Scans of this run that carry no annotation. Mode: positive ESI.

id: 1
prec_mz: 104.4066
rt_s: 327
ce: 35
moz: [58.065,59.073,60.080]
ab: [26,6,100]

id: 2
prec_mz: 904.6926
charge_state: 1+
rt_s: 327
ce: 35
moz: [115.941,118.885,123.059,125.142,133.085,158.152,159.112,163.213,167.860,179.008,186.107,190.215,196.989,202.928,266.980]
ab: [47,40,49,46,100,59,57,56,54,53,61,57,59,61,58]

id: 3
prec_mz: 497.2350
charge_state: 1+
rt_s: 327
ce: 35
moz: [76.193,80.784,100.541,112.558,120.370,130.739,147.350,147.359,147.370,147.378,172.564,173.460,455.475,497.235]
ab: [30,39,30,29,38,32,50,68,35,33,34,70,31,100]

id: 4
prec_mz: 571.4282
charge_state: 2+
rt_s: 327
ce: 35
moz: [109.324,110.928,115.994,133.085,141.402,146.875,173.455,173.465,175.993,177.111,177.220,221.138,226.628,238.660,390.514,404.004,428.761,530.552]
ab: [9,9,10,72,11,12,49,100,12,26,13,21,14,13,14,16,15,18]

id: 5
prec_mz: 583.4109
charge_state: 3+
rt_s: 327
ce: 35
moz: [173.455,173.465,386.268,517.061,551.582,567.062,650.364,1011.483,1180.543,1373.702,1481.888,1494.229]
ab: [40,100,18,17,19,16,19,18,20,19,20,19]

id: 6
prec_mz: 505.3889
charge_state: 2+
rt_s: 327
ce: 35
moz: [107.040,118.669,124.005,128.140,133.085,160.685,166.101,173.456,173.466,177.112,288.499,536.065,642.399,805.394,913.144,934.618]
ab: [8,9,10,11,30,11,12,87,100,16,13,18,14,14,17,15]

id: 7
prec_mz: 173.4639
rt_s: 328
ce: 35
moz: [51.233,52.460,52.883,58.427,67.114,71.208,75.740,81.505,104.565,109.978,122.406,150.974,153.236,156.428,173.466]
ab: [47,40,41,46,43,54,46,53,46,53,46,55,44,48,100]

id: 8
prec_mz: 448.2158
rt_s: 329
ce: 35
moz: [76.027,77.110,113.925,190.877,250.151,321.699,414.147,429.495,443.987,448.216]
ab: [7,7,6,7,7,7,8,8,7,100]

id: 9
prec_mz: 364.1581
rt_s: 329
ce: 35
moz: [82.980,88.007,111.084,208.106,283.943,293.315,346.148,364.159]
ab: [4,5,5,5,5,5,6,100]

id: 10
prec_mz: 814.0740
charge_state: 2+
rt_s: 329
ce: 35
moz: [143.243,143.806,166.594,173.461,176.715,177.111,182.594,221.137,235.192,265.164,397.684,410.739,501.470,748.079,805.558,814.071]
ab: [6,6,6,100,6,23,7,10,7,8,7,7,8,7,13,26]

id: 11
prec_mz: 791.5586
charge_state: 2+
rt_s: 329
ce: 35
moz: [133.085,140.123,145.027,173.456,173.465,177.112,198.225,221.138,231.188,393.013,401.242]
ab: [56,10,8,73,100,27,10,13,11,11,11]

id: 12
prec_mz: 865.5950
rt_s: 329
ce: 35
moz: [91.004,96.930,115.092,133.085,138.013,138.856,153.903,177.112,178.145,179.231,195.002,199.059,240.898,302.196,423.172,442.324,737.074,785.167]
ab: [31,30,39,100,51,43,48,53,57,56,59,50,63,62,75,64,70,74]

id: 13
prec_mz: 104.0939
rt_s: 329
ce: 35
moz: [58.065,59.073,60.080]
ab: [36,7,100]

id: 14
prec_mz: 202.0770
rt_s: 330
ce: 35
moz: [67.063,75.879,116.139,202.077]
ab: [2,3,3,100]

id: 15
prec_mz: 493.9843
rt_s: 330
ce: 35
moz: [87.044,89.059,133.085,177.111,196.101,201.195,201.256,212.077,325.741,363.789,445.150,489.808]
ab: [51,100,89,29,31,30,26,29,34,37,31,33]

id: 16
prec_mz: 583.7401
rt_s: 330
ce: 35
moz: [89.059,106.933,133.085,294.162,393.185,481.669,514.662,561.114]
ab: [100,26,43,30,27,25,30,28]

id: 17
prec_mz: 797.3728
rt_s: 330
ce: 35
moz: [87.044,89.059,124.836,133.085,163.160,208.836,367.209,391.033,564.816,610.930,672.908,768.653,781.992]
ab: [33,100,39,92,48,53,53,65,69,58,56,63,67]

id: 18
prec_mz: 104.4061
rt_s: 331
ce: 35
moz: [58.065,59.073,60.080]
ab: [31,5,100]

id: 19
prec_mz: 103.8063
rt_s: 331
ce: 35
moz: [58.065,59.073,60.080]
ab: [27,5,100]

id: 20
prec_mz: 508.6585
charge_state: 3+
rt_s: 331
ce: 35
moz: [133.085,134.894,160.718,173.460,177.111,270.848,351.672,408.908,461.967,722.098,833.014,1002.051,1055.985]
ab: [58,12,14,100,32,18,17,20,18,19,22,19,18]

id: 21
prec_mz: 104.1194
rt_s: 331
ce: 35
moz: [58.065,59.073,60.080]
ab: [26,6,100]

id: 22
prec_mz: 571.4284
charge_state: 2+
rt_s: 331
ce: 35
moz: [109.933,122.336,123.402,132.812,133.085,147.335,147.344,147.354,147.364,147.374,147.384,147.522,155.106,157.406,173.461,177.112,185.907,197.830,199.124,221.137,221.640,248.835,377.639,399.391,429.535,563.418,847.778,1063.929]
ab: [12,17,12,14,100,20,17,29,29,26,13,19,13,14,24,50,14,16,15,31,22,18,17,27,18,27,25,22]

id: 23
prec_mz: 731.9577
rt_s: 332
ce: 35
moz: [87.044,89.060,133.086,146.866,172.978,177.113,272.828,305.279,575.544,622.557,720.464]
ab: [14,100,84,10,10,29,10,9,10,11,11]

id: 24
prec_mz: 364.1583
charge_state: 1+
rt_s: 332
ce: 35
moz: [67.010,87.046,132.065,208.105,346.149,364.159]
ab: [3,3,5,6,7,100]

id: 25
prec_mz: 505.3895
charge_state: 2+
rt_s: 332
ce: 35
moz: [101.119,108.186,110.959,117.091,120.405,122.519,133.085,147.332,147.342,147.352,147.361,147.371,147.381,173.461,177.111,177.641,199.124,216.935,221.137,271.502,362.222,462.030,503.303,922.659]
ab: [8,10,11,11,10,11,100,19,17,24,21,14,11,35,55,12,23,15,22,18,33,16,22,20]

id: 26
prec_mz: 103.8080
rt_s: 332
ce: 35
moz: [58.065,59.073,60.080]
ab: [24,6,100]

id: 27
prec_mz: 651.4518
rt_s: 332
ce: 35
moz: [81.899,87.044,89.059,133.085,145.168,193.051,426.822,625.690]
ab: [37,48,100,75,35,36,41,37]

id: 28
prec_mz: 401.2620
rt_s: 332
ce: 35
moz: [67.048,68.936,89.059,152.996,365.680]
ab: [35,32,100,35,34]

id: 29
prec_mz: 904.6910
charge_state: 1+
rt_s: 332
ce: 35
moz: [97.915,102.076,104.120,133.085,177.111,284.255,487.440,538.394,543.793,630.540]
ab: [47,50,49,58,81,73,78,83,100,79]

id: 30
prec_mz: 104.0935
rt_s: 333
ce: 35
moz: [58.065,59.073,60.080]
ab: [28,6,100]

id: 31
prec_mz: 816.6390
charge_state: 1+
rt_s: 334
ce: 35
moz: [89.059,119.902,121.160,127.975,128.947,130.101,133.085,161.931,403.224,440.490,457.827,668.146]
ab: [100,46,54,56,49,52,72,53,81,87,74,71]

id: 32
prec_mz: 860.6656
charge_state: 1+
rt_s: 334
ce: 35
moz: [101.060,110.117,114.940,126.106,133.085,165.158,167.203,199.796,206.016,286.840,350.950,386.083,784.636,793.575,802.305,819.703,844.636]
ab: [40,39,45,41,54,53,48,48,70,55,70,56,69,56,64,57,100]

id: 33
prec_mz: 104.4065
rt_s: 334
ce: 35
moz: [58.065,59.073,60.080]
ab: [23,5,100]

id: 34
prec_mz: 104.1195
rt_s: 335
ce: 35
moz: [58.065,59.073,60.080]
ab: [25,6,100]

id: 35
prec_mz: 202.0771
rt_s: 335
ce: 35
moz: [52.715,55.366,57.935,58.573,68.211,75.751,147.344,147.355,147.364,147.375,165.675,173.458,173.465,200.128,202.077]
ab: [3,3,3,4,4,3,5,6,6,4,4,5,4,3,100]

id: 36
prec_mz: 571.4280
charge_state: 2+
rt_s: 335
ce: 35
moz: [125.039,133.085,134.088,157.401,164.841,173.463,177.111,192.941,199.125,211.381,217.137,221.138,240.637,244.235,265.165,317.393,344.547,428.760,437.274,437.688,456.582,556.767,563.416,679.406,684.689,712.806,907.152,945.945]
ab: [7,65,13,10,9,100,28,9,15,9,9,10,9,9,10,10,11,17,17,11,9,10,14,12,10,12,10,10]

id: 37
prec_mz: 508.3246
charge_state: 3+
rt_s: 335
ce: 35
moz: [129.490,133.085,157.744,173.460,177.112,187.010,190.131,194.395,199.125,201.981,221.138,235.232,239.148,262.106,272.510,346.547,377.652,491.429,567.470,586.827,896.696]
ab: [11,72,14,100,33,15,14,17,24,15,26,16,18,14,18,19,18,66,19,18,17]

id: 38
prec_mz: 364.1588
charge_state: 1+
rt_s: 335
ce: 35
moz: [71.043,98.965,120.956,154.840,158.131,163.209,174.063,182.102,186.100,197.087,287.875,364.159]
ab: [10,8,9,8,10,10,13,8,8,10,9,100]

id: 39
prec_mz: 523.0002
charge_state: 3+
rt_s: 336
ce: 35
moz: [133.019,133.085,148.237,152.143,155.099,173.460,177.111,184.359,199.125,213.732,221.137,238.428,243.150,397.054,568.042,1142.560]
ab: [17,100,19,18,25,43,68,19,20,23,35,19,38,20,21,27]

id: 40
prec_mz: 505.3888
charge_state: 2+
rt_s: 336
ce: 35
moz: [105.433,111.814,114.334,116.430,124.080,127.182,129.052,133.085,134.973,155.589,173.457,173.468,177.111,199.125,214.688,221.137,283.176,297.786,309.191,362.222,378.970,496.875,497.375,503.305,532.471,547.329,608.380,608.501]
ab: [9,10,11,11,10,11,12,100,14,14,91,39,74,20,12,23,17,14,16,52,17,19,16,20,19,17,18,16]

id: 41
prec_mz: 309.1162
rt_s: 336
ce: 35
moz: [59.049,70.972,112.083,117.003,186.007,265.127,285.173,298.781,309.116]
ab: [24,9,9,8,9,12,9,10,100]

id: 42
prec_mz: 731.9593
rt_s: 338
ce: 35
moz: [87.044,89.060,107.954,133.086,148.975,177.112,288.115,300.767,303.044,396.974,460.181,520.864,596.027,695.658]
ab: [12,100,8,61,10,23,10,9,9,9,8,9,9,10]

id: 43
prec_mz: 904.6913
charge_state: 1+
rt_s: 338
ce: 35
moz: [97.929,123.835,133.085,142.991,156.902,182.055,230.919,230.951,243.884,254.800,266.810,334.235,342.343,419.174]
ab: [35,45,100,54,47,46,54,50,50,52,62,64,68,67]

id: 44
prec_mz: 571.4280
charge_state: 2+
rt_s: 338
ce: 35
moz: [108.801,126.368,131.070,133.085,161.801,173.462,177.111,182.369,184.215,192.851,197.079,199.627,215.882,218.566,221.138,229.651,243.653,265.462,352.055,421.980,471.735,476.079,547.336,563.415,766.756,1105.737]
ab: [7,10,10,100,9,44,53,10,10,9,11,12,10,11,34,10,13,10,13,12,12,13,14,52,13,14]

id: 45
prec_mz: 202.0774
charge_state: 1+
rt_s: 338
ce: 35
moz: [68.965,77.882,179.137,197.193,202.077]
ab: [3,3,3,3,100]

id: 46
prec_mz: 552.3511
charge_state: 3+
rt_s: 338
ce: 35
moz: [147.328,147.337,147.346,147.355,147.363,147.372,147.382,147.514,149.257,150.351,158.280,170.193,173.460,177.112,185.773,206.570,212.655,221.138,228.220,243.150,265.164,283.174,487.393,535.456,722.996,1143.143]
ab: [18,17,22,32,37,25,20,15,16,15,21,19,54,60,25,18,23,52,23,20,22,30,22,100,23,34]

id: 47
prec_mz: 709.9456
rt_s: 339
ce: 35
moz: [87.044,89.060,133.086,146.093,177.112,178.209,199.126,205.135,221.140,271.099,306.125,335.651,496.270,545.466,608.395,664.461]
ab: [21,100,76,10,25,10,13,10,21,12,10,10,22,11,19,38]

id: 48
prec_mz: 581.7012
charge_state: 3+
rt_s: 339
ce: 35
moz: [173.459,177.111,184.602,192.588,211.062,221.138,221.830,282.277,313.094,317.117,441.426,477.837,518.308,537.534,980.027,1087.915,1088.702,1090.971,1563.564]
ab: [100,72,29,28,31,44,25,34,28,34,30,32,35,82,30,33,32,34,38]

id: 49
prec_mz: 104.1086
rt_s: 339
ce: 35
moz: [58.065,59.073,60.080,104.107]
ab: [19,4,60,100]

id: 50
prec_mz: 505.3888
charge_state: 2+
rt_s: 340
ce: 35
moz: [99.442,110.821,111.858,112.152,114.179,117.091,120.945,133.085,146.158,150.674,157.082,173.458,173.467,177.111,199.124,214.408,216.299,221.138,265.163,290.354,338.111,362.221,362.721,363.634,371.679,533.773,546.967,768.684]
ab: [7,6,8,6,7,11,7,63,8,8,10,100,39,39,11,10,9,15,15,11,10,30,13,10,11,12,11,11]

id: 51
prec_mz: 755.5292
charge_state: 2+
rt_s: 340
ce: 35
moz: [133.085,134.690,147.533,173.449,173.459,173.471,173.480,173.488,177.112,179.326,184.649,228.486,235.146,301.917,526.815,643.066,796.390,895.391,1102.328,1151.204,1452.848]
ab: [35,8,7,14,100,17,10,9,13,7,9,8,8,9,10,10,10,10,12,10,11]

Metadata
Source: Homo sapiens
Acquired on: Obitrap ID-X Tribrid
Method: HILIC, positive ESI, metabolomics
Material: tibial bone
Time: 2-10 days (fresh, pre-placement)
Clinical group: deceased body donor
Decomposition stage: Fresh
Dataset: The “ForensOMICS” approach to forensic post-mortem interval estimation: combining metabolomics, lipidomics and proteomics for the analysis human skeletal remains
